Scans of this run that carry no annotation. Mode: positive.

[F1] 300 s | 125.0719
mz_values = [83.087];
intensity_values = [1.00];

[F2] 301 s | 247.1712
mz_values = [124.087, 132.941, 247.171];
intensity_values = [1.00, 0.05, 0.22];

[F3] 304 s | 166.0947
mz_values = [84.959, 120.042, 123.086, 124.089];
intensity_values = [0.27, 0.26, 0.20, 1.00];

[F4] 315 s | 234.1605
mz_values = [98.974, 193.925, 210.929, 234.157];
intensity_values = [0.14, 0.15, 0.12, 1.00];

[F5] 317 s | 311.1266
mz_values = [142.944, 163.111, 214.103, 252.162, 286.977, 287.054, 287.148];
intensity_values = [0.68, 1.00, 0.17, 0.96, 0.36, 0.19, 0.36];

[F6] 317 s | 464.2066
mz_values = [376.194, 425.116];
intensity_values = [1.00, 1.00];

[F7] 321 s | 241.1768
mz_values = [123.120, 123.221, 205.157, 241.174];
intensity_values = [0.10, 0.03, 0.15, 1.00];

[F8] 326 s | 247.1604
mz_values = [124.086, 124.126, 148.086, 165.121, 247.164];
intensity_values = [1.00, 0.04, 0.16, 0.26, 0.06];

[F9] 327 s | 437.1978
mz_values = [113.132, 191.088, 335.160];
intensity_values = [0.74, 0.66, 1.00];

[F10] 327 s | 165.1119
mz_values = [124.050, 124.090, 165.110];
intensity_values = [0.17, 0.23, 1.00];

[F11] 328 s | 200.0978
mz_values = [124.101, 147.079, 156.084, 157.020, 158.962, 163.978, 165.084, 165.122, 174.028, 176.999, 177.086, 186.089, 187.001, 187.095, 189.098, 193.013];
intensity_values = [0.05, 0.05, 0.10, 0.04, 0.06, 0.05, 0.18, 0.05, 0.03, 0.03, 0.35, 1.00, 0.04, 0.07, 0.04, 0.03];

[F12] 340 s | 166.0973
mz_values = [117.352, 124.079, 166.100];
intensity_values = [0.20, 0.62, 1.00];

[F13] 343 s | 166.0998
mz_values = [125.071, 125.897];
intensity_values = [0.92, 1.00];

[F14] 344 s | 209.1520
mz_values = [109.066, 150.068, 209.153];
intensity_values = [0.15, 0.21, 1.00];

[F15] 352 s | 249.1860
mz_values = [125.089, 173.114, 193.122, 203.112, 216.857, 216.980, 231.095, 249.186];
intensity_values = [0.02, 0.10, 0.24, 0.09, 0.09, 0.12, 0.11, 1.00];

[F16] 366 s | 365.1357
mz_values = [253.084, 365.137];
intensity_values = [0.12, 1.00];

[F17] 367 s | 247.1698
mz_values = [124.086, 126.004, 148.085, 168.097, 173.152];
intensity_values = [1.00, 0.10, 0.13, 0.13, 0.09];

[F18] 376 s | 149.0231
mz_values = [80.948, 121.101, 149.021];
intensity_values = [0.11, 0.02, 1.00];

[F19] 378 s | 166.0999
mz_values = [124.090, 125.081, 166.098];
intensity_values = [0.43, 0.20, 1.00];

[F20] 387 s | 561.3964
mz_values = [259.692, 301.150];
intensity_values = [1.00, 0.50];

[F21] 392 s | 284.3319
mz_values = [150.135, 200.168, 243.136, 284.334];
intensity_values = [0.10, 0.08, 0.11, 1.00];

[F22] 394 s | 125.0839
mz_values = [72.276];
intensity_values = [1.00];

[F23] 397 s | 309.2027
mz_values = [292.240, 300.160, 309.204];
intensity_values = [0.18, 0.18, 1.00];

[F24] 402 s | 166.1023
mz_values = [121.088, 124.089, 149.069];
intensity_values = [0.42, 1.00, 0.29];

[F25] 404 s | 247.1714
mz_values = [124.086, 124.110, 124.647];
intensity_values = [1.00, 0.18, 0.04];

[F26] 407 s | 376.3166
mz_values = [376.278, 376.317, 376.355, 376.389];
intensity_values = [0.13, 1.00, 0.12, 0.30];

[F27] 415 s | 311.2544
mz_values = [92.950, 270.133, 311.255];
intensity_values = [0.15, 0.05, 1.00];

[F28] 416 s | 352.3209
mz_values = [97.065, 109.091, 123.113, 133.099, 153.133, 165.167, 223.170, 237.181, 335.297, 352.319];
intensity_values = [0.17, 0.27, 0.17, 0.13, 0.44, 0.17, 0.22, 0.05, 1.00, 0.57];

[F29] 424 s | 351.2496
mz_values = [123.120, 305.241, 305.265, 351.249];
intensity_values = [0.07, 0.23, 0.11, 1.00];

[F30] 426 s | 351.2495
mz_values = [167.106, 285.328, 305.241, 310.042, 351.247];
intensity_values = [0.12, 0.10, 0.09, 0.09, 1.00];

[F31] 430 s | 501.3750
mz_values = [305.161, 501.379];
intensity_values = [0.11, 1.00];

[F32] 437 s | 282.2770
mz_values = [111.129, 121.097, 128.105, 141.165, 150.871, 156.134, 191.181, 247.254, 265.257];
intensity_values = [0.49, 0.45, 1.00, 0.47, 0.42, 0.66, 0.35, 0.18, 0.27];

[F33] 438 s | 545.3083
mz_values = [107.048, 149.060, 163.107, 219.099, 264.817, 267.118, 267.150, 323.183, 324.177, 415.171, 416.186, 433.191, 434.180, 470.427, 471.245, 488.254, 489.260, 493.274];
intensity_values = [0.30, 0.14, 0.42, 0.13, 0.12, 0.82, 0.36, 1.00, 0.10, 0.19, 0.12, 0.07, 0.13, 0.07, 0.20, 0.08, 0.09, 0.12];

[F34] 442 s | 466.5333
mz_values = [239.154, 464.191, 466.528];
intensity_values = [0.10, 0.08, 1.00];

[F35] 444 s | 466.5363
mz_values = [292.920, 296.034, 329.929, 466.532];
intensity_values = [0.10, 0.07, 0.04, 1.00];

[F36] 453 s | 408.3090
mz_values = [81.018, 94.026, 124.037, 124.055, 136.077, 150.090, 164.106, 178.121, 192.147, 206.150, 220.166, 222.174, 236.163, 250.175, 266.172, 362.303, 406.292, 408.311];
intensity_values = [0.27, 0.11, 0.06, 0.04, 0.09, 0.06, 0.08, 0.05, 0.04, 0.11, 0.06, 0.04, 0.55, 1.00, 0.32, 0.12, 0.19, 0.04];

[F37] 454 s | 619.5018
mz_values = [240.768, 262.175, 320.292, 375.932, 419.352];
intensity_values = [0.05, 1.00, 0.18, 0.09, 0.25];

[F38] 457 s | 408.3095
mz_values = [81.019, 94.026, 122.058, 136.073, 164.101, 178.120, 180.096, 192.137, 194.112, 206.150, 220.165, 221.173, 236.161, 250.177, 251.180, 266.171, 294.165, 362.301];
intensity_values = [0.29, 0.07, 0.05, 0.05, 0.06, 0.08, 0.07, 0.06, 0.05, 0.09, 0.09, 0.18, 0.41, 1.00, 0.06, 0.34, 0.05, 0.11];

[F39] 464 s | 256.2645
mz_values = [83.084, 256.266];
intensity_values = [0.10, 1.00];

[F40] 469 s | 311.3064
mz_values = [95.049, 95.097, 107.089, 108.076, 111.077, 136.121, 139.150, 143.125, 152.148, 154.129, 178.167, 254.255, 269.274, 276.273, 276.873];
intensity_values = [0.19, 0.42, 0.84, 0.65, 0.62, 0.61, 0.53, 0.73, 0.43, 0.35, 0.43, 0.34, 0.44, 1.00, 0.22];

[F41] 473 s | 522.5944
mz_values = [271.203, 522.594];
intensity_values = [0.25, 1.00];

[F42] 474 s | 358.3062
mz_values = [167.821, 243.909, 358.304];
intensity_values = [0.04, 0.12, 1.00];

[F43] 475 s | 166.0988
mz_values = [84.047, 120.044, 124.087, 125.082, 149.101, 166.097];
intensity_values = [0.08, 0.06, 0.97, 0.08, 0.09, 1.00];

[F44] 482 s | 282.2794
mz_values = [124.117, 179.179, 190.055, 202.902, 239.135, 240.271, 265.154];
intensity_values = [0.93, 0.92, 0.15, 0.51, 1.00, 0.77, 0.74];

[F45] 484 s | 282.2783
mz_values = [151.142, 282.281];
intensity_values = [0.10, 1.00];

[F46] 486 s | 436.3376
mz_values = [81.016, 81.081, 96.012, 108.045, 136.072, 164.110, 248.186, 264.194, 278.208, 281.202, 281.226, 294.207, 354.165];
intensity_values = [0.13, 0.07, 0.18, 0.28, 0.23, 0.17, 0.04, 0.74, 1.00, 0.18, 0.23, 0.38, 0.16];

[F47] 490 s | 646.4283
mz_values = [207.135, 234.145, 252.168, 280.157, 280.181, 422.206, 474.290, 646.424];
intensity_values = [0.16, 0.05, 0.11, 0.13, 0.06, 0.02, 0.08, 1.00];

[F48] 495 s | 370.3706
mz_values = [201.963, 305.902, 352.317, 352.357];
intensity_values = [0.11, 0.19, 0.17, 1.00];

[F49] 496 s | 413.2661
mz_values = [189.014, 301.131, 302.192, 310.011, 359.826, 413.266];
intensity_values = [0.11, 0.10, 0.02, 0.03, 0.06, 1.00];

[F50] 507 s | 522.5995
mz_values = [521.419, 522.186, 522.597, 522.763];
intensity_values = [0.15, 0.04, 1.00, 0.04];

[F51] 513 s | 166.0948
mz_values = [123.082, 124.087, 125.072, 166.096];
intensity_values = [0.02, 0.56, 0.05, 1.00];

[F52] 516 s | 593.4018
mz_values = [214.018, 305.172, 533.381, 533.578, 593.404];
intensity_values = [0.06, 0.14, 0.10, 0.04, 1.00];

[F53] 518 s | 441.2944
mz_values = [171.009, 298.598, 315.167, 424.614];
intensity_values = [1.00, 0.40, 0.60, 0.17];

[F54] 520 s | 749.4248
mz_values = [159.079, 163.113, 305.185, 365.197, 397.163, 415.171, 471.238, 503.699, 527.305, 581.245, 581.263, 581.282, 619.294, 619.400, 637.291, 675.342, 693.360, 731.422];
intensity_values = [0.07, 0.08, 0.08, 0.15, 0.10, 0.77, 1.00, 0.07, 0.38, 0.27, 0.30, 0.16, 0.18, 0.07, 0.32, 0.13, 0.15, 0.34];

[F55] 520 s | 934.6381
mz_values = [167.062, 219.172, 309.129, 415.179, 416.172, 471.237, 472.252, 527.290, 528.309, 563.229, 581.223, 583.342, 676.368, 749.407, 750.412, 787.473, 805.494, 934.630];
intensity_values = [0.13, 0.13, 0.18, 0.27, 0.14, 1.00, 0.14, 0.28, 0.25, 0.14, 0.26, 0.16, 0.13, 0.29, 0.26, 0.12, 0.18, 0.21];

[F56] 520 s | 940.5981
mz_values = [219.172, 584.126, 584.842, 940.598];
intensity_values = [0.13, 0.04, 0.05, 1.00];

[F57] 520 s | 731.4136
mz_values = [91.054, 205.122, 287.174, 657.206, 731.413];
intensity_values = [0.20, 0.17, 0.09, 0.15, 1.00];

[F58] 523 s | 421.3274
mz_values = [421.324, 421.752];
intensity_values = [1.00, 0.07];

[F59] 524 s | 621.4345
mz_values = [210.926, 211.094, 621.429];
intensity_values = [0.24, 0.26, 1.00];

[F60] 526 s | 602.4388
mz_values = [90.976, 378.190, 379.800, 461.399, 490.302, 490.327, 602.437];
intensity_values = [0.13, 0.07, 0.04, 0.03, 0.13, 0.17, 1.00];

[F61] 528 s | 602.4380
mz_values = [378.178, 490.316, 490.378, 602.436];
intensity_values = [0.05, 0.10, 0.05, 1.00];

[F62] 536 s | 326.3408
mz_values = [170.196, 256.270, 308.326, 326.345];
intensity_values = [0.09, 0.11, 0.06, 1.00];

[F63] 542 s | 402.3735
mz_values = [92.057, 150.086, 328.268, 402.375];
intensity_values = [0.11, 0.03, 0.13, 1.00];

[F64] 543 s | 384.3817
mz_values = [244.975, 328.317, 328.354, 331.057, 348.124];
intensity_values = [0.17, 1.00, 0.18, 0.09, 0.04];

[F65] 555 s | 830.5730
mz_values = [183.079, 246.148, 659.451, 665.719, 830.579];
intensity_values = [0.10, 0.11, 0.17, 0.04, 1.00];

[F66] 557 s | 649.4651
mz_values = [167.072, 195.059, 403.372, 477.346, 589.588, 590.448, 635.485];
intensity_values = [1.00, 0.69, 0.13, 0.46, 0.82, 0.57, 0.30];

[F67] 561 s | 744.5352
mz_values = [174.126, 216.142, 217.120, 244.134, 262.138, 308.151, 313.939, 315.021, 348.152, 489.316, 530.696, 632.420, 660.537, 684.514, 709.072, 744.541];
intensity_values = [0.15, 0.13, 0.10, 0.16, 0.17, 0.14, 0.04, 0.05, 0.09, 0.09, 0.09, 0.07, 0.08, 0.09, 0.09, 1.00];

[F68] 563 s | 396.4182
mz_values = [241.141, 269.189, 355.375, 396.415];
intensity_values = [0.18, 0.18, 0.18, 1.00];

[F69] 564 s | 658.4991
mz_values = [416.234, 546.362, 547.391, 655.190, 658.495];
intensity_values = [0.15, 0.28, 0.13, 0.08, 1.00];

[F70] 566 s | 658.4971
mz_values = [546.371, 658.495];
intensity_values = [0.23, 1.00];

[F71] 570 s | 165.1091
mz_values = [107.061, 124.085, 148.087, 165.110];
intensity_values = [0.03, 0.43, 0.25, 1.00];

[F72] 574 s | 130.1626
mz_values = [88.054, 112.056, 130.161];
intensity_values = [0.07, 0.11, 1.00];

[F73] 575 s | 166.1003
mz_values = [81.042, 108.025, 108.066, 124.087, 125.071, 125.075, 125.083, 149.094, 166.097];
intensity_values = [0.03, 0.03, 0.03, 0.56, 0.11, 0.17, 0.11, 0.03, 1.00];

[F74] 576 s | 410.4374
mz_values = [158.150, 227.230, 410.433];
intensity_values = [0.14, 0.04, 1.00];

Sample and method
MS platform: Maxis II qTOF
Run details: method: Maxis II qTOF; run type: blank
Title: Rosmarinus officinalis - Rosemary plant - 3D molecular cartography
